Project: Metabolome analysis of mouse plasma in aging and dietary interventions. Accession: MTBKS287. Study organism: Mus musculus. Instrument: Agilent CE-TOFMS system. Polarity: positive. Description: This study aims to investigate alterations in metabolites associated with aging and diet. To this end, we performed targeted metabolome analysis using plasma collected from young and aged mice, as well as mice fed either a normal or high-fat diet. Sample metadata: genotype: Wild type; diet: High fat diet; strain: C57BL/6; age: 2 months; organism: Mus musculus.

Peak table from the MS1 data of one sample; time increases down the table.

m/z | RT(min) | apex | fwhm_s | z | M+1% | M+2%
182.033 | 24.39 | 2.9e3 | 47 | - | - | -
87.077 | 24.39 | 2.5e3 | 7 | - | - | -
162.991 | 24.41 | 4.4e3 | 56 | - | - | -
66.230 | 24.42 | 8.2e3 | 5 | - | - | -
68.019 | 24.42 | 4.5e3 | 23 | - | - | -
65.911 | 24.44 | 1.0e4 | 5 | - | - | -
66.540 | 24.44 | 4.8e3 | 5 | - | - | -
457.353 | 24.45 | 3.1e3 | 25 | - | - | -
297.239 | 24.46 | 2.9e3 | 23 | - | - | -
116.986 | 24.53 | 4.9e3 | 17 | - | - | -
83.149 | 24.53 | 2.9e3 | 13 | - | - | -
197.229 | 24.56 | 2.6e3 | 9 | - | - | -
107.073 | 24.57 | 3.5e3 | 11 | - | - | -
251.073 | 24.57 | 3.2e3 | 971 | - | - | -
67.025 | 24.59 | 3.3e3 | 9 | - | - | -
65.836 | 24.61 | 1.1e4 | 5 | - | - | -
425.220 | 24.62 | 6.8e3 | 5 | - | - | -
66.371 | 24.62 | 6.4e3 | 4 | - | - | -
67.002 | 24.63 | 3.2e3 | 7 | - | - | -
66.024 | 24.64 | 8.9e3 | 6 | - | - | -
107.069 | 24.64 | 3.7e3 | 4 | - | - | -
64.019 | 24.64 | 3.4e3 | 7 | - | - | -
125.039 | 24.64 | 3.1e3 | 545 | - | - | -
267.235 | 24.64 | 2.6e3 | 40 | - | - | -
65.883 | 24.67 | 1.1e4 | 7 | - | - | -
93.092 | 24.68 | 5.2e3 | 1819 | - | - | -
165.063 | 24.71 | 3.7e3 | 5 | - | - | -
66.870 | 24.71 | 3.5e3 | 5 | - | - | -
84.961 | 24.71 | 2.8e3 | 63 | - | - | -
425.213 | 24.73 | 7.2e3 | 7 | - | - | -
135.002 | 24.74 | 5.7e3 | 6 | - | - | -
116.996 | 24.75 | 5.1e3 | 5 | - | - | -
66.324 | 24.76 | 6.6e3 | 3 | - | - | -
134.997 | 24.78 | 5.3e3 | 6 | - | - | -
457.354 | 24.79 | 2.6e3 | 7 | - | - | -
66.024 | 24.82 | 9.1e3 | 9 | - | - | -
66.305 | 24.82 | 6.7e3 | 6 | - | - | -
66.404 | 24.82 | 6.1e3 | 7 | - | - | -
66.253 | 24.83 | 7.9e3 | 5 | - | - | -
66.376 | 24.84 | 6.1e3 | 5 | - | - | -
